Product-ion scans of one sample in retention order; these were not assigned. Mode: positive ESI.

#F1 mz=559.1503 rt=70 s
63.9061 2
83.0400 2
91.8893 5
129.1024 4
136.0618 5
147.0030 8
154.9690 4
159.0278 100
159.9272 3
160.0313 5
161.0321 6
164.9203 4
241.8226 3
247.2570 3
291.0702 82
292.0737 6
293.0746 10
308.2278 3
340.7281 3
344.3264 3
364.8072 3
410.3691 3
431.3480 3
469.3231 4
544.3858 3

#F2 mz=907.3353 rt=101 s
74.0603 11
80.9480 3
84.0445 11
121.0284 4
126.0550 76
127.0584 4
138.0550 26
144.0656 26
144.9872 3
150.0584 24
157.0972 4
167.0341 9
168.0656 13
179.0339 4
186.0762 53
190.0534 7
197.0446 6
204.0868 86
205.0901 6
205.1007 5
233.0955 4
251.1062 100
252.1096 5
274.0922 25
275.0956 3
292.1026 6
366.1396 4
454.1855 4

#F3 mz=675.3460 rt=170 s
70.0655 4
72.0811 21
80.9481 8
110.0714 100
111.0747 5
129.1022 4
136.0758 9
150.0662 5
164.1183 20
167.0928 68
171.1494 14
175.0343 12
178.0612 18
192.1133 9
195.0878 53
199.1442 5
228.1131 5
263.1867 6
273.1347 11
291.1819 5
294.1562 12
301.1299 13
340.1406 6
358.1512 8
365.2298 19
393.2247 16
394.2289 4
420.1881 5

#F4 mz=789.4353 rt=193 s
70.0656 1
80.9481 2
103.0133 1
136.0618 100
137.0589 8
137.0652 24
138.0623 2
138.0687 2
175.0342 11
191.0080 2
243.0878 2
336.3566 1
348.0707 11
349.0744 7
350.0755 6
358.1861 1
362.7732 1
401.9197 1
406.7257 1
439.1021 4
440.1046 2
441.1057 5
495.1320 1
531.1273 1
579.3122 1
652.2851 1
698.0329 2
760.4496 1

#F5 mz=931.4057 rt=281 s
84.0810 1
129.1023 5
173.0298 2
188.0706 1
240.1343 1
249.0611 10
259.0455 2
284.0987 3
302.1093 5
444.2242 2
468.1825 2
488.1884 100
489.1919 18

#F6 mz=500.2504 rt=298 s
84.0445 1
84.0809 7
139.1230 5
140.1070 42
141.1104 3
146.0601 1
159.0918 6
167.1179 1
185.1285 100
186.1318 8
188.0706 9
189.0741 1
195.1129 5
205.0974 1
213.1234 2
223.1078 3
251.1390 2
278.1499 4
296.1606 31
297.1640 4
312.3032 1
314.1711 18
315.1749 2
500.2507 11

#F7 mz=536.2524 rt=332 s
80.9480 18
82.9451 6
84.0445 11
84.0809 30
90.9766 5
91.0574 4
110.0601 15
112.0757 9
128.9536 6
129.0660 10
129.1022 5
139.0502 6
146.0601 6
159.0918 23
167.0451 5
167.1178 4
188.0706 46
195.1130 16
205.0972 13
223.1078 61
224.1110 7
281.0513 4
299.0617 13
304.1656 6
332.1612 5
350.1713 100
351.1747 17
536.2504 53

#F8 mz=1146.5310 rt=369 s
206.0351 4
257.0873 28
356.1564 9
402.2124 7
440.2612 4
473.2857 14
537.3132 5
574.2396 8
581.3041 35
582.3073 9
596.2217 8
638.3260 4
659.3657 4
685.3071 4
702.2974 25
735.3781 25
736.3815 12
756.3823 6
757.3851 4
813.3664 13
814.3691 5
884.4392 25
885.4420 10
921.4583 10
922.4614 9
1018.4746 18
1019.4761 12
1146.5317 100

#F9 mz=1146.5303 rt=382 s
91.8892 6
120.1095 6
257.0874 17
356.1558 8
358.3495 6
433.2879 7
574.2390 7
576.1913 6
581.3049 34
596.2201 15
648.0551 6
685.3065 7
702.2972 19
703.2989 8
735.3776 27
793.3527 6
813.3656 12
856.1944 6
884.4387 19
885.4432 9
903.3267 6
975.0518 7
987.0181 7
1018.4727 14
1019.4730 7
1062.3137 7
1129.0272 7
1146.5337 100

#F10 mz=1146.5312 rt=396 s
138.0552 8
140.0683 8
253.0431 7
257.0875 24
273.8629 7
313.1251 7
356.1558 12
402.2111 7
473.2854 8
546.5534 7
574.2368 7
581.3040 27
702.2976 22
703.3010 7
735.3785 30
756.3805 6
813.3633 9
884.1935 7
884.4377 19
912.4335 7
914.4048 6
921.4536 12
922.4600 7
1018.4711 7
1019.4768 8
1085.2306 7
1131.4581 6
1146.5315 100

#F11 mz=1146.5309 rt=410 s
110.0714 9
257.0874 21
291.1431 6
356.1563 7
402.2117 6
473.2857 7
537.3141 5
574.2397 10
581.3040 32
582.3079 10
659.3645 5
685.3090 8
702.2968 26
703.3019 5
707.2891 5
735.3781 27
736.3829 6
756.3810 8
775.6993 5
813.3666 13
814.3699 5
884.4393 23
885.4433 6
921.4572 13
922.4615 6
1018.4756 11
1019.4799 4
1146.5319 100

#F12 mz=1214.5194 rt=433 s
91.8895 15
138.0551 13
161.0736 7
257.0876 11
384.1878 8
424.7514 7
484.2507 25
493.8943 7
506.2319 9
532.2112 13
568.1900 9
579.1935 7
581.3034 19
603.2867 33
604.2886 11
620.3788 7
627.8734 7
646.7672 7
660.3089 11
667.0169 8
757.3599 62
758.3619 15
775.6859 8
849.4508 7
1040.4551 100
1041.4601 48
1137.9429 8
1146.5294 10

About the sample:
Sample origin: Viperidae (Kaznakovi's viper)
Instrument: Q Exactive
Material: venom
Treatment: no buffer (standard method)
Data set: Testing native proteomics and metal binding on venom
Repository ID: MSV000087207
